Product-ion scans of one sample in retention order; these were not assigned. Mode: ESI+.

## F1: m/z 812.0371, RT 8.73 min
#Mass, Abundance
441.9866, 14
515.8971, 4
575.9569, 8
618.0056, 100
812.0322, 18

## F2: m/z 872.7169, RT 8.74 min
#Mass, Abundance
184.0725, 15
195.0379, 1
589.4745, 1
590.4924, 5
615.5139, 2
616.4982, 3
710.7064, 3
854.6943, 1
869.9396, 1
872.7119, 100

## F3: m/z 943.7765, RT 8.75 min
#Mass, Abundance
59.0653, 2
184.0732, 1
858.6080, 1
883.5120, 1
885.7293, 1
940.7784, 1
943.7731, 100

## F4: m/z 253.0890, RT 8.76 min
#Mass, Abundance
59.0639, 42
88.9389, 4
114.9520, 3
116.9683, 84
134.9785, 5
152.9902, 4
195.0358, 100

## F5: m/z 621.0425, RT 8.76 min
#Mass, Abundance
232.9815, 23
266.2833, 97
284.2928, 12
324.9002, 13
354.3735, 35
427.0165, 100
500.9090, 18
602.6182, 64
603.0384, 31
621.0435, 95

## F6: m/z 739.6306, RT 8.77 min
#Mass, Abundance
59.0617, 2
59.0698, 2
703.5850, 9
704.5919, 3
739.6333, 100

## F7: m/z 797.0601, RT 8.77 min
#Mass, Abundance
427.0158, 11
500.9249, 3
516.9240, 5
603.0310, 100
797.0609, 60

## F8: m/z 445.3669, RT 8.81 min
#Mass, Abundance
73.0481, 21
97.1040, 16
195.0352, 47
231.1358, 16
251.1272, 13
307.3095, 42
341.0201, 100
427.0110, 17
428.3734, 14
429.0952, 45

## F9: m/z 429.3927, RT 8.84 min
#Mass, Abundance
137.0964, 10
157.0009, 9
163.1094, 21
165.0916, 100
177.1026, 17
193.0219, 15
195.0342, 34
235.0676, 32
329.0051, 10
371.0558, 57

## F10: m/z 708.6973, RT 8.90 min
#Mass, Abundance
59.0641, 17
264.2701, 2
409.3323, 13
411.3464, 11
435.3474, 19
437.3624, 2
575.5012, 20
603.5336, 6
632.6297, 3
708.6970, 100

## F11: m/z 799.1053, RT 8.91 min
#Mass, Abundance
217.0181, 58
411.0468, 100
587.0509, 14
605.0746, 28
799.1026, 16

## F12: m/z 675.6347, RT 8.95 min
#Mass, Abundance
673.6179, 6
673.6392, 2
675.6368, 100

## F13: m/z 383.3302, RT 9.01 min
#Mass, Abundance
157.1013, 12
383.3294, 100

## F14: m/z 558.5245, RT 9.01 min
#Mass, Abundance
130.1594, 20
165.0902, 18
281.2527, 2
558.5261, 100

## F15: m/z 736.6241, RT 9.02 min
#Mass, Abundance
179.0015, 16
431.2793, 32
438.3741, 23
449.2885, 13
576.5050, 22
577.5103, 52
683.5661, 18
701.5834, 100
719.5595, 25
736.6180, 93

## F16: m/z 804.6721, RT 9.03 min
#Mass, Abundance
493.4193, 30
521.4565, 17
547.4688, 13
575.5015, 52
575.5275, 15
601.5172, 29
621.4896, 24
744.6368, 18
745.4845, 41
804.6754, 100

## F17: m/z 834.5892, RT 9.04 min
#Mass, Abundance
184.0727, 17
355.0693, 2
651.5480, 1
678.4738, 2
775.5087, 2
775.5426, 2
800.5798, 2
816.5707, 1
831.9723, 2
834.5900, 100

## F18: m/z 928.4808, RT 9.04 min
#Mass, Abundance
59.0648, 4
843.4141, 6
870.4260, 10
880.4650, 1
901.4715, 16
901.5114, 2
928.4764, 100

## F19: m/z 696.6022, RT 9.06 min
#Mass, Abundance
297.2775, 16
369.3512, 27
397.3291, 19
409.3303, 77
495.4460, 68
577.5204, 60
581.5283, 23
581.5424, 100
591.5456, 57
678.6782, 57

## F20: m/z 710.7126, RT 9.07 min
#Mass, Abundance
59.0641, 13
282.2816, 5
437.3432, 3
439.3707, 2
551.4925, 12
601.5248, 2
710.7151, 100

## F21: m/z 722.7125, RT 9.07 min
#Mass, Abundance
59.0642, 14
423.3436, 9
425.3595, 6
449.3342, 3
477.4107, 7
561.4891, 6
581.5359, 4
679.4678, 3
705.5179, 3
722.7084, 100

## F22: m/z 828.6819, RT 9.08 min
#Mass, Abundance
184.0762, 7
195.0362, 7
572.4666, 2
599.5099, 6
601.5266, 2
634.5314, 4
645.4920, 5
769.4789, 13
810.7106, 3
828.6890, 100

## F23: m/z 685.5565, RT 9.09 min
#Mass, Abundance
411.3473, 8
412.3492, 10
439.3832, 4
440.3868, 24
467.4061, 10
468.4140, 21
495.4328, 4
496.4427, 16
552.5282, 5
685.5582, 100

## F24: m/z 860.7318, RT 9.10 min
#Mass, Abundance
184.0732, 5
195.0359, 8
561.4493, 6
563.4637, 9
573.4855, 6
575.5011, 9
587.4705, 9
589.4810, 5
843.7094, 11
860.7345, 100

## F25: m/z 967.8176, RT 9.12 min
#Mass, Abundance
184.0736, 11
195.0357, 3
685.5585, 4
847.5878, 2
882.6998, 2
907.6273, 1
949.8068, 4
967.8082, 100

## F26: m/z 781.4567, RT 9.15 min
#Mass, Abundance
407.4204, 5
550.4997, 10
587.0511, 20
598.4935, 5
721.5195, 4
722.4886, 11
743.4634, 9
745.6381, 10
746.6102, 7
781.4610, 100

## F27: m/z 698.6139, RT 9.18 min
#Mass, Abundance
59.0637, 5
159.1160, 4
287.2664, 12
365.3389, 10
369.3544, 100
370.3548, 10
383.3266, 10
481.4220, 23
680.5961, 34
681.6214, 36

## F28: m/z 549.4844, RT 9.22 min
#Mass, Abundance
549.3218, 5
549.4044, 20
549.4276, 5
549.4828, 100
549.5061, 12

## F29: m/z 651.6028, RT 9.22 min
#Mass, Abundance
135.1182, 2
145.0973, 1
175.1511, 2
205.1968, 3
259.2458, 5
369.3513, 16
485.4404, 8
651.6091, 100

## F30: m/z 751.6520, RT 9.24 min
#Mass, Abundance
59.0638, 9
210.0362, 5
751.6481, 100

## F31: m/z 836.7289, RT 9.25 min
#Mass, Abundance
523.4711, 10
537.4514, 36
549.4864, 40
551.4985, 12
563.4639, 44
565.4861, 22
577.5188, 15
591.4928, 30
599.4968, 14
836.7319, 100

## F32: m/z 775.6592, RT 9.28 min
#Mass, Abundance
184.0721, 11
445.2047, 16
478.3997, 7
504.4140, 9
574.4990, 27
576.5090, 7
715.4618, 37
757.5598, 27
757.6115, 26
775.6605, 100

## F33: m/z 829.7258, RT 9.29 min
#Mass, Abundance
243.2097, 2
261.2205, 4
499.4487, 2
551.5041, 17
565.4207, 2
573.4875, 22
646.4880, 2
811.7174, 11
812.6447, 2
829.7219, 100

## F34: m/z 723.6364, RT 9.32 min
#Mass, Abundance
59.0652, 31
449.3667, 9
495.2632, 15
551.3251, 10
551.3477, 15
607.3820, 17
663.4514, 74
664.4561, 16
688.6348, 41
723.6258, 100

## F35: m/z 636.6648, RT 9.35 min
#Mass, Abundance
267.1909, 3
268.2996, 27
286.3100, 3
339.2986, 1
368.3901, 8
368.4024, 4
601.5192, 4
618.6530, 26
618.6768, 7
636.6664, 100

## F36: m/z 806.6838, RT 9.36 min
#Mass, Abundance
184.0723, 100
264.2702, 39
495.4384, 80
502.4932, 23
523.4722, 39
575.5051, 73
577.5297, 29
721.4737, 20
747.4912, 26
789.6649, 36

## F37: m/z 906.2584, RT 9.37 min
#Mass, Abundance
207.0316, 2
221.0984, 7
281.0472, 6
341.0254, 2
355.0732, 3
429.0841, 22
503.1120, 3
906.2627, 100

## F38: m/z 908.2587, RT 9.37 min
#Mass, Abundance
221.0808, 6
281.0506, 3
341.0287, 4
355.0673, 6
357.0621, 9
429.0825, 8
430.0859, 2
891.7129, 6
908.2558, 100

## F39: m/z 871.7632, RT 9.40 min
#Mass, Abundance
179.1440, 11
277.2160, 26
577.5176, 100
589.4825, 62
615.4985, 83

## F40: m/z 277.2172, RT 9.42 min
#Mass, Abundance
81.0350, 4
105.0709, 5
116.9706, 5
123.1174, 8
157.0289, 13
158.0153, 3
179.1485, 5
217.0181, 34
217.0424, 31
277.2210, 100

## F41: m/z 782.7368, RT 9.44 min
#Mass, Abundance
184.0735, 22
236.2350, 4
264.2693, 19
495.4440, 9
502.5018, 14
523.4702, 13
551.5042, 50
599.4992, 4
723.4883, 6
782.7377, 100

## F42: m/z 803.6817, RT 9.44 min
#Mass, Abundance
221.0483, 9
473.3312, 10
701.5744, 8
718.6051, 11
743.6248, 38
761.6337, 10
785.5922, 14
785.6706, 17
785.7596, 14
803.6803, 100

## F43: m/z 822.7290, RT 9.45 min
#Mass, Abundance
184.0728, 3
542.4908, 1
548.5369, 1
565.5054, 1
565.5677, 1
744.6198, 2
745.6514, 1
804.6634, 1
820.0970, 3
822.7318, 100

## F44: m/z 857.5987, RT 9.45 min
#Mass, Abundance
116.9702, 11
195.0349, 100
601.5190, 8
663.5452, 5
762.4969, 4
762.5228, 6
774.5399, 14
792.5546, 15
797.4787, 5
857.5969, 81

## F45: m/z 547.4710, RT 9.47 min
#Mass, Abundance
195.0336, 11
305.1422, 100
324.9203, 15
487.0363, 72
547.4638, 48

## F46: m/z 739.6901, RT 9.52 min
#Mass, Abundance
439.3782, 42
440.3802, 56
465.3936, 55
466.3963, 100
468.4118, 30
494.4301, 38
521.4568, 22
522.4610, 58
550.4906, 26
578.5207, 100

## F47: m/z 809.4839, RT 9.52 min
#Mass, Abundance
184.0733, 15
495.4405, 9
577.5200, 44
578.5201, 15
578.5455, 8
605.5454, 8
722.4804, 10
749.4832, 8
750.5284, 10
809.4927, 100

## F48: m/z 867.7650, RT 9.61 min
#Mass, Abundance
569.4568, 28
570.4597, 60
571.4714, 40
572.4759, 86
574.4953, 24
596.4735, 40
597.4877, 17
598.4900, 35
600.5073, 21
850.6995, 100

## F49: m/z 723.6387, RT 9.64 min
#Mass, Abundance
59.0659, 4
489.2941, 3
495.2657, 4
663.4393, 11
721.3804, 1
723.6310, 100

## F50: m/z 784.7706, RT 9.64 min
#Mass, Abundance
184.0737, 100
185.0787, 6
236.2367, 6
262.2545, 11
264.2682, 69
308.3041, 4
502.4976, 63
528.5135, 20
601.5388, 7
782.0732, 6

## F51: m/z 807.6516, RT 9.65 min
#Mass, Abundance
184.0730, 7
185.0803, 1
186.0818, 1
551.4065, 1
602.4993, 1
722.4796, 1
748.4750, 3
748.5792, 3
805.1310, 3
807.6425, 100

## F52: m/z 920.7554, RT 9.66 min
#Mass, Abundance
467.3751, 5
501.3942, 4
575.5056, 14
577.5259, 4
601.5137, 4
603.5324, 6
764.6348, 5
775.6680, 10
872.7179, 5
920.7551, 100

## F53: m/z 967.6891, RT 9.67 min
#Mass, Abundance
116.9687, 28
195.0364, 100
621.4877, 26
622.4861, 38
646.4916, 21
647.5045, 29
648.5045, 33
648.5286, 26
921.7565, 27
967.6887, 66

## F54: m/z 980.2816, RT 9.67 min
#Mass, Abundance
281.0490, 5
341.0261, 10
355.0731, 18
429.0895, 13
503.1058, 13
503.1354, 4
980.2737, 100

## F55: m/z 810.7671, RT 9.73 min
#Mass, Abundance
184.0735, 31
264.2697, 9
523.4704, 71
530.5317, 12
537.4494, 9
551.5031, 100
579.5378, 9
793.7026, 6
808.0371, 7
810.7654, 77

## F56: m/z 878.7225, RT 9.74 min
#Mass, Abundance
184.0750, 7
311.2560, 3
551.5038, 8
575.4932, 3
604.5367, 4
860.6638, 3
860.6895, 6
861.6771, 3
861.7040, 3
878.7142, 100

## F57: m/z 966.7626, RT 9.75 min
#Mass, Abundance
217.0169, 3
430.3761, 2
575.5019, 5
621.4859, 24
695.5116, 5
771.6361, 4
771.6587, 3
772.6491, 34
906.6375, 4
966.7587, 100

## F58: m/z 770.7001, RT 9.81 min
#Mass, Abundance
469.4151, 10
495.4337, 13
496.4529, 8
497.4431, 8
498.4547, 11
525.4771, 15
551.5059, 16
553.4962, 10
580.5263, 9
770.7047, 100

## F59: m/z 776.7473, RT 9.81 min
#Mass, Abundance
493.4106, 12
494.4294, 10
520.4496, 12
520.5042, 58
522.4692, 27
538.5268, 21
548.4756, 15
576.5039, 24
758.6782, 13
776.7507, 100

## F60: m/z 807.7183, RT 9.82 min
#Mass, Abundance
59.0644, 10
184.0726, 19
523.4587, 6
536.4708, 5
547.4797, 6
550.4980, 4
575.5009, 8
577.5054, 5
748.5028, 7
807.7165, 100

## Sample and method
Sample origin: Homo sapiens
Material: plasma
Method: QTOF positive mode
Title: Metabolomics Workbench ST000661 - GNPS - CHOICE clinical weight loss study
